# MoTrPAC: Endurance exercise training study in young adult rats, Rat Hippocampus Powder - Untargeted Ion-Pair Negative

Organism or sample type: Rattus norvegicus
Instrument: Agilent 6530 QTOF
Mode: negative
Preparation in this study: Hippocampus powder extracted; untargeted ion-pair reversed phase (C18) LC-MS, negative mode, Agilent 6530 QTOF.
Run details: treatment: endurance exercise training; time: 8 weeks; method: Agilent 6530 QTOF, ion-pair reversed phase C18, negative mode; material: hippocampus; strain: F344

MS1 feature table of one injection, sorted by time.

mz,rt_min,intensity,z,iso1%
1098.377,9.72,2.2e3,1,57
678.096,9.72,2.1e3,1,34
716.109,9.72,2.0e3,1,31
1137.150,9.72,1.3e3,1,46
821.437,9.72,1.2e3,-,-
950.989,9.72,1.1e3,-,-
146.966,9.72,1.0e3,-,-
806.999,9.72,9.9e2,-,-
889.985,9.72,9.9e2,-,-
504.078,9.74,4.0e3,-,-
137.037,9.74,2.4e3,-,-
628.010,9.74,1.6e3,-,-
184.986,9.74,1.1e3,-,-
402.995,9.76,4.8e3,-,-
927.501,9.76,3.6e3,1,57
561.965,9.76,1.3e3,-,-
369.277,9.76,1.3e3,-,-
678.015,9.76,1.3e3,-,-
1185.091,9.77,4.8e3,1,29
827.046,9.77,2.3e3,1,27
529.121,9.77,1.0e3,-,-
764.050,9.79,4.7e3,1,34
959.984,9.79,2.9e3,-,-
884.004,9.79,1.9e3,-,-
539.984,9.79,1.6e3,-,-
708.142,9.79,1.4e3,-,-
282.953,9.79,1.2e3,-,-
815.359,9.81,3.2e3,1,28
605.109,9.81,3.2e3,-,-
965.447,9.81,2.7e3,1,34
306.076,9.81,2.4e3,-,-
938.001,9.81,2.3e3,-,-
882.034,9.82,2.7e3,-,-
806.049,9.82,2.4e3,-,-
982.020,9.82,2.2e3,-,-
1180.031,9.82,2.1e3,-,-
1129.122,9.82,1.3e3,-,-
1053.501,9.82,1.1e3,-,-
696.144,9.84,4.6e3,1,37
1104.047,9.84,3.3e3,1,40
1009.474,9.84,1.9e3,1,49
1102.079,9.84,1.5e3,-,-
771.075,9.84,1.3e3,-,-
1068.123,9.84,1.1e3,-,-
984.998,9.84,1.1e3,-,-
1048.077,9.86,4.3e3,1,34
798.934,9.86,3.4e3,-,-
971.529,9.86,3.2e3,1,42
1015.554,9.86,1.3e3,1,69
662.102,9.86,1.3e3,-,-
976.508,9.86,1.2e3,-,-
1002.100,9.86,1.2e3,-,-
266.959,9.86,1.1e3,-,-
1045.141,9.86,1.0e3,-,-
974.503,9.87,4.5e3,-,-
722.949,9.87,4.2e3,-,-
1113.125,9.87,3.9e3,1,34
782.014,9.87,3.5e3,1,21
1018.529,9.87,2.4e3,1,39
885.967,9.87,2.4e3,1,25
1084.927,9.87,2.3e3,-,-
436.956,9.87,2.1e3,-,-
1169.095,9.87,1.9e3,-,-
1160.914,9.87,1.7e3,1,81
742.990,9.87,1.4e3,-,-
1122.007,9.87,1.4e3,-,-
641.205,9.89,2.0e3,-,-
1046.982,9.89,1.7e3,-,-
706.986,9.89,1.4e3,-,-
869.047,9.89,1.4e3,-,-
1056.929,9.89,1.4e3,-,-
574.083,9.89,1.1e3,-,-
721.015,9.89,9.8e2,-,-
742.401,9.89,9.8e2,-,-
1108.022,9.91,3.3e3,-,-
686.054,9.92,3.1e3,-,-
1081.989,9.92,1.9e3,-,-
1158.927,9.94,1.2e3,-,-
825.418,9.99,4.9e3,1,33
818.010,9.99,2.9e3,-,-
749.010,9.99,2.7e3,-,-
1197.019,9.99,2.6e3,1,58
1131.968,9.99,2.1e3,-,-
831.963,9.99,1.4e3,-,-
918.997,9.99,1.2e3,-,-
810.983,9.99,1.1e3,-,-
897.015,10.01,3.6e3,1,40
876.034,10.01,3.0e3,-,-
769.990,10.01,2.9e3,1,45
662.011,10.01,2.7e3,1,59
435.958,10.01,1.4e3,-,-
683.214,10.01,1.3e3,-,-
791.971,10.01,1.2e3,-,-
1035.943,10.01,1.1e3,-,-
405.028,10.02,2.8e3,-,-
518.086,10.02,1.9e3,-,-
485.101,10.02,1.5e3,-,-
513.003,10.02,1.4e3,-,-
674.083,10.02,1.4e3,-,-
583.100,10.02,1.2e3,-,-
